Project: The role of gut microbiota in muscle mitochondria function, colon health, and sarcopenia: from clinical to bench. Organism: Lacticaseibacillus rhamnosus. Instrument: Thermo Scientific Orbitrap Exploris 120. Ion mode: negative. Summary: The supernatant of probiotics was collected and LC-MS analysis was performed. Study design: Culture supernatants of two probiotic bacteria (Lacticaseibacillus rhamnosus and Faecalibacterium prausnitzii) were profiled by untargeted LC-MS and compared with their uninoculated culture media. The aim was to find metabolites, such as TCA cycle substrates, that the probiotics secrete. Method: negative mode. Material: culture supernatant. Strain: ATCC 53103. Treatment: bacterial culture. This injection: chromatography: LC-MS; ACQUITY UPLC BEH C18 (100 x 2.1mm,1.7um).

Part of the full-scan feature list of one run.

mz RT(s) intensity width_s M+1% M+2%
297.2 28 1.6e7 3 20 -
184.1 28 1.2e7 2 - -
171.1 28 5.6e6 3 - -
215.1 28 3.2e6 3 - -
289.2 28 2.9e6 3 13 11
136.0 28 2.7e6 3 - -
197.1 28 2.6e6 3 - -
152.0 28 2.0e6 3 - -
309.2 28 2.0e6 3 - -
262.1 28 2.0e6 3 - -
211.1 28 1.9e6 3 - -
259.1 28 1.2e8 3 15 3
157.1 28 3.6e7 3 - -
293.2 28 3.5e7 2 22 13
268.1 28 1.1e7 3 10 -
161.0 28 8.7e6 3 - -
129.1 28 5.8e6 3 - -
519.2 28 5.2e6 2 5 -
319.2 28 4.0e6 3 15 14
236.1 28 3.9e6 3 - -
461.3 28 3.9e6 3 - -
285.1 28 3.3e6 3 - -
95.0 28 2.9e6 3 - -
455.2 28 2.7e6 3 - -
214.1 29 5.7e6 3 - -
257.1 29 4.1e6 5 - -
233.1 29 3.6e6 3 - -
241.1 29 3.6e6 3 - -
275.1 29 3.1e6 6 - -
170.1 29 2.3e6 4 - -
138.0 29 2.1e6 4 - -
175.0 30 4.6e6 7 - -
267.1 30 4.4e6 3 - -
127.0 30 3.3e6 3 - -
123.0 30 3.1e6 3 - -
217.1 30 3.0e6 4 23 -
345.1 30 2.6e6 3 17 5
203.1 30 1.9e6 3 - -
164.0 30 1.6e6 3 - -
143.1 30 3.8e6 3 - -
80.9 30 3.8e6 5 - -
78.9 30 3.6e6 4 - -
213.1 30 1.6e6 5 - -
71.0 31 6.4e6 4 - -
209.1 31 2.8e6 5 - -
194.0 31 1.8e6 6 - -
234.1 32 5.6e6 5 15 -
190.1 32 3.9e6 5 - -
124.0 32 4.1e7 3 6 -
115.0 32 5.6e6 5 - -
242.1 32 2.2e6 4 - -
133.1 32 2.1e6 5 5 -
313.2 33 7.0e6 2 - -
153.1 33 4.6e6 3 - -
73.0 33 4.4e6 7 4 16
277.1 33 2.1e6 7 - -
169.1 33 1.1e7 3 - -
156.1 33 9.7e6 5 - -
199.1 33 6.7e6 3 - -
286.1 33 2.6e6 3 - -
197.0 33 1.5e6 3 - -
200.1 34 2.4e7 5 11 12
83.0 34 1.5e7 3 4 -
195.0 34 1.4e7 4 - -
221.1 34 1.1e7 3 9 -
183.1 34 7.1e6 5 - -
362.1 34 2.1e6 3 18 -
86.0 34 1.6e6 3 - -
224.1 35 5.0e6 4 - -
207.1 35 4.2e6 3 - -
203.1 35 3.6e6 3 - -
285.1 35 2.7e6 3 - -
311.2 35 2.4e6 3 23 -
161.0 35 5.0e7 3 7 6
299.0 35 1.6e7 4 10 -
232.0 35 5.3e6 3 - -
269.1 35 5.1e6 5 11 -
131.0 35 3.5e6 4 - -
325.1 35 2.9e6 3 26 -
315.3 36 2.6e7 3 20 6
238.1 36 2.4e7 3 12 -
313.2 36 1.7e7 4 18 -
283.1 36 9.0e6 4 13 -
168.1 36 3.6e6 7 - -
101.0 37 3.7e7 3 4 -
230.1 37 1.4e7 4 - -
71.0 37 1.0e7 3 - -
89.0 37 9.8e6 6 4 -
142.1 37 5.2e6 5 - -
179.1 37 2.0e6 3 - -
244.0 37 1.7e6 3 - -
165.1 38 6.9e7 2 - -
111.0 38 1.7e7 3 - -
186.1 38 1.1e7 5 - -
257.1 38 6.6e6 3 11 -
275.1 38 6.2e6 3 13 -
557.3 38 4.1e6 3 28 -
115.1 38 3.5e6 3 - -
423.1 38 3.4e6 3 16 -
272.1 38 3.1e6 3 29 -
358.2 38 2.3e6 3 22 -
226.1 39 2.0e7 3 12 -
601.3 39 5.5e6 3 33 -
517.3 39 2.0e6 4 22 -
129.0 39 1.5e7 5 - -
219.1 39 7.4e6 4 10 -
85.0 39 4.5e6 8 - -
250.0 39 2.1e6 3 - -
271.1 39 1.6e6 5 - -
147.0 40 8.2e7 5 10 -
353.1 40 1.8e7 5 19 -
327.1 40 9.0e6 4 12 -
119.0 40 7.0e6 7 12 -
260.1 40 3.8e6 3 15 -
331.1 40 2.5e6 5 28 -
183.1 41 8.1e6 4 - -
153.1 41 3.5e6 4 - -
561.3 41 2.3e6 5 31 -
165.1 41 7.2e8 5 10 -
645.3 41 5.9e6 5 33 10
399.1 41 5.2e6 7 - -
429.2 41 3.6e6 3 23 -
795.4 41 2.8e6 3 30 13
247.1 41 2.0e6 8 - -
751.4 41 1.8e6 4 32 -
295.1 42 2.4e7 4 13 2
235.1 42 8.8e6 3 11 -
401.2 42 7.1e6 3 - -
407.1 42 4.5e6 4 25 -
605.3 42 3.4e6 5 29 -
672.3 42 1.7e6 5 - -
278.1 42 1.6e6 3 - -
689.4 43 5.9e6 5 38 10
184.1 44 1.1e7 3 - -
343.1 44 7.5e6 4 17 -
272.1 44 6.5e6 7 15 8
240.1 44 3.4e6 5 - -
319.1 44 2.5e6 4 16 -
216.1 44 2.3e6 13 22 -
367.2 44 1.7e6 3 27 -
733.4 45 5.2e6 6 39 9
649.4 45 2.9e6 6 35 -
121.0 45 3.4e6 5 - -
805.4 45 1.8e6 7 36 -
309.1 46 9.0e6 4 13 7
285.1 46 5.7e6 4 11 -
162.1 46 5.6e6 5 - -
215.1 46 2.5e6 9 - -
182.1 46 2.3e6 5 - -
213.1 46 1.9e6 6 - -
85.1 47 7.1e6 9 - -
212.1 47 4.3e6 5 - -
133.1 47 2.3e6 9 - -
365.1 47 1.1e7 5 16 -
233.1 48 1.2e7 5 27 -
101.1 48 1.0e7 4 5 -
777.4 48 3.3e6 7 50 10
693.4 48 2.2e6 7 31 -
191.0 48 2.0e6 6 - -
339.1 48 1.7e6 3 - -
131.1 49 4.5e8 9 6 -
112.0 49 3.5e6 7 - -
321.1 49 2.4e6 3 - -
241.1 50 5.1e6 12 - -
293.1 51 5.3e6 9 13 -
299.1 51 2.5e6 7 - -
431.2 51 1.6e6 4 27 -
201.0 51 1.6e6 13 - -
274.1 53 4.9e6 5 15 -
91.1 53 2.9e6 4 - -
309.1 54 6.3e6 5 - -
169.1 54 2.9e6 5 - -
821.4 54 2.0e6 10 38 11
210.1 55 1.9e7 5 10 -
243.1 55 5.1e6 6 - -
242.2 55 2.7e6 2 - -
849.4 55 2.1e6 5 43 14
226.1 55 1.9e6 11 - -
197.0 55 3.0e6 3 - -
87.0 56 2.4e8 11 4 -
219.1 56 2.0e6 6 - -
893.5 56 1.9e6 5 49 14
242.0 57 2.8e6 6 - -
95.0 57 4.5e7 5 1 5
168.1 57 3.1e6 5 - -
292.1 59 2.3e6 5 - -
202.1 61 3.0e6 15 - -
127.1 61 2.6e6 5 - -
158.0 61 4.3e6 6 20 6
177.0 61 2.3e6 6 - -
173.1 61 1.6e6 3 - -
345.1 61 1.6e6 4 19 -
233.1 62 4.7e7 5 12 -
249.1 62 6.6e6 7 - -
257.1 62 4.7e6 5 9 -
89.0 63 9.3e6 17 4 -
113.0 63 7.6e6 38 - -
71.0 63 5.8e6 12 - -
112.0 63 3.1e6 26 - -
85.0 63 2.8e6 11 14 -
114.1 63 2.1e6 8 - -
204.1 63 1.6e7 8 12 -
200.1 63 6.3e6 9 - -
101.0 63 2.0e6 13 - -
166.1 65 6.9e6 7 - -
117.1 65 1.3e8 8 5 1
281.1 65 9.8e6 6 10 3
279.1 65 1.6e6 7 14 10
267.1 67 4.9e6 8 13 -
210.1 67 4.5e6 5 10 -
170.0 68 8.4e6 7 7 -
126.0 68 6.0e6 7 - -
135.0 68 2.4e6 9 - -
256.1 68 2.1e6 9 - -
297.1 69 4.1e6 7 9 -
317.0 72 1.0e7 6 11 2
325.1 72 1.9e6 6 10 -
229.0 72 1.8e6 9 - -
330.1 72 1.7e6 5 - -
147.0 73 7.6e7 9 6 5
161.0 73 1.7e7 9 7 3
105.0 73 8.8e6 8 4 -
177.0 74 4.7e6 8 7 -
235.1 75 1.6e6 6 - -
391.1 76 3.3e7 3 18 3
134.0 76 1.4e7 7 - -
276.1 76 1.9e6 5 13 -
243.1 77 1.1e8 6 11 -
185.0 77 7.7e6 5 - -
487.1 77 6.5e6 4 19 -
200.1 77 3.3e6 6 - -
170.0 77 2.7e6 5 - -
279.0 78 4.1e8 3 - -
111.0 78 7.4e6 4 - -
314.1 79 1.7e6 6 - -
281.0 80 2.1e8 5 10 -
280.0 80 6.4e7 5 - -
312.1 80 4.0e6 5 16 -
92.9 80 2.8e6 11 - -
306.1 80 2.0e6 6 - -
94.9 80 2.0e6 11 - -
245.1 80 1.8e6 7 - -
199.0 84 7.4e6 10 - -
213.0 84 3.5e6 5 - -
259.1 84 3.4e6 4 14 29
215.0 84 2.6e6 7 12 30
299.1 84 2.5e6 10 - -
201.0 84 2.5e6 11 - -
212.0 84 1.6e6 5 - -
283.1 85 7.8e6 5 16 -
185.0 85 2.6e7 3 8 -
236.1 85 2.2e7 7 11 24
235.0 85 4.1e6 8 - -
171.0 85 3.5e6 5 - -
197.0 85 2.6e6 12 - -
271.1 85 2.3e6 5 - -
394.1 85 1.8e6 6 19 30
302.1 86 2.6e8 4 10 -
304.1 86 8.3e7 5 11 -
166.0 86 1.8e7 3 4 5
152.0 86 1.5e7 4 4 6
194.0 86 2.1e6 5 - -
161.0 87 1.3e7 3 - -
112.1 87 1.1e7 4 - -
245.1 87 2.0e6 4 29 18
135.0 88 2.4e7 7 6 -
249.1 88 9.7e6 7 10 -
87.0 88 5.3e6 15 - -
161.0 89 1.2e7 7 8 4
402.1 89 3.8e6 4 15 -
503.2 89 2.3e6 5 27 -
198.1 89 1.9e6 5 - -
329.1 89 1.8e6 6 - -
326.1 89 6.9e7 5 13 2
266.1 89 4.3e7 5 10 1
134.0 89 3.3e7 5 - -
309.1 89 1.3e7 5 10 -
533.2 89 8.0e6 4 23 4
414.1 89 4.6e6 5 17 -
257.1 89 3.6e6 12 - -
188.1 89 3.3e6 9 - -
459.2 90 9.0e6 5 24 4
131.1 90 2.1e6 11 - -
494.1 91 1.6e6 5 24 -
192.1 92 4.7e7 7 11 -
285.1 92 6.3e6 6 13 -
263.1 92 1.9e6 6 - -
227.0 94 8.9e6 6 9 -
287.1 95 2.1e6 8 - -
202.1 96 1.7e7 7 10 1
75.0 96 6.6e6 5 2 1
241.1 96 3.1e6 6 - -
117.0 96 2.3e6 7 6 -
206.1 97 1.8e7 6 11 -
169.1 97 1.4e7 5 8 -
199.1 97 4.0e6 5 - -
143.0 97 2.0e6 5 - -
283.1 99 2.9e6 7 - -
196.1 100 4.8e6 3 - -
133.1 102 4.8e7 10 - -
233.1 102 1.5e7 5 12 -
220.1 102 3.7e6 5 - -
257.1 102 2.3e6 5 - -
161.0 103 1.6e7 8 - -
103.0 103 2.8e6 11 - -
341.1 103 2.3e6 9 - -
164.1 103 1.6e6 5 - -
154.0 105 1.6e6 8 - -
181.1 106 4.9e7 7 - -
218.1 106 2.8e6 6 10 -
163.0 106 2.1e6 7 - -
254.1 106 1.7e6 7 - -
129.0 106 1.7e7 5 - -
290.1 106 3.8e6 5 16 -
140.0 106 3.4e6 5 - -
144.0 106 2.9e6 11 - -
100.0 106 2.8e6 10 - -
114.1 106 2.4e6 7 - -
275.1 106 1.8e6 5 18 -
85.0 106 1.5e6 9 - -
158.1 108 3.0e7 7 8 -
259.1 108 6.7e6 5 11 6
361.1 108 3.7e6 6 25 -
309.1 108 2.0e6 5 - -
463.1 108 1.6e6 7 30 -
182.0 109 6.6e6 9 - -
101.0 109 4.9e6 13 4 -
338.1 109 3.9e6 6 14 -
281.1 109 1.7e6 7 11 -
183.1 111 9.0e6 5 - -
192.0 111 3.2e6 8 10 -
215.0 111 3.0e6 7 24 -
179.1 112 6.0e6 7 7 -
231.1 112 3.8e6 5 15 -
71.0 112 3.6e6 9 - -
299.1 112 2.9e6 5 15 -
172.1 112 4.8e7 5 8 -
352.2 112 6.2e6 4 15 4
188.1 112 6.1e6 6 8 -
176.0 112 2.9e6 5 - -
359.1 112 2.1e6 6 15 -
141.0 112 2.0e6 40 - -
306.1 112 1.7e6 5 - -
226.1 113 1.9e7 5 11 2
249.1 113 5.5e6 5 - -
130.1 113 5.5e6 6 - -
357.1 114 3.9e6 6 14 -
440.1 114 2.8e6 5 22 -
365.1 114 1.7e6 5 - -
459.1 115 2.8e6 7 18 -
98.0 116 8.0e6 21 - -
296.1 116 4.7e6 5 11 -
115.0 116 4.0e6 29 - -
89.0 116 4.0e7 11 4 -
177.0 116 2.8e7 9 7 -
170.1 116 2.0e7 4 7 -
184.1 117 4.0e6 5 7 -
355.1 117 3.7e6 7 13 -
190.1 117 3.3e6 5 - -
259.0 117 2.4e6 9 - -
377.1 118 4.7e6 7 3 -
207.1 119 7.0e6 5 10 1
229.2 120 6.5e6 5 13 -
151.0 126 9.7e6 5 6 -
144.1 126 4.0e6 7 7 3
226.1 126 2.7e6 4 11 -
158.1 128 2.4e6 8 - -
192.0 128 1.6e6 7 - -
267.1 128 5.1e7 4 10 -
535.2 128 8.0e6 3 23 4
557.1 128 2.0e6 3 24 4
89.0 132 6.9e8 3 - -
193.1 134 2.2e6 3 - -
89.0 134 1.2e9 3 - -
402.1 137 4.0e6 3 21 -
122.0 138 2.9e6 3 - -
201.0 138 5.3e6 13 - -
293.0 138 3.2e6 6 - -
229.1 138 2.9e6 3 - -
221.0 139 4.7e6 10 - -
215.1 139 2.2e6 3 - -
241.1 140 1.1e7 3 - -
179.1 140 2.7e6 6 - -
259.1 140 1.6e6 5 - -
89.0 140 2.4e9 7 3 1
187.0 140 1.4e8 5 6 -
186.0 140 3.4e7 5 - -
71.0 140 3.9e6 10 - -
87.0 141 6.7e6 10 - -
298.1 141 2.4e6 3 - -
227.1 142 4.4e6 5 - -
105.0 142 4.9e6 3 - -
147.1 143 3.4e7 3 7 -
245.1 143 9.0e6 3 12 -
115.0 143 2.7e6 19 - -
244.1 143 2.2e6 3 - -
161.0 143 1.5e6 4 - -
242.1 145 3.7e6 4 - -
243.1 145 3.6e6 3 - -
261.1 146 2.3e6 3 14 -
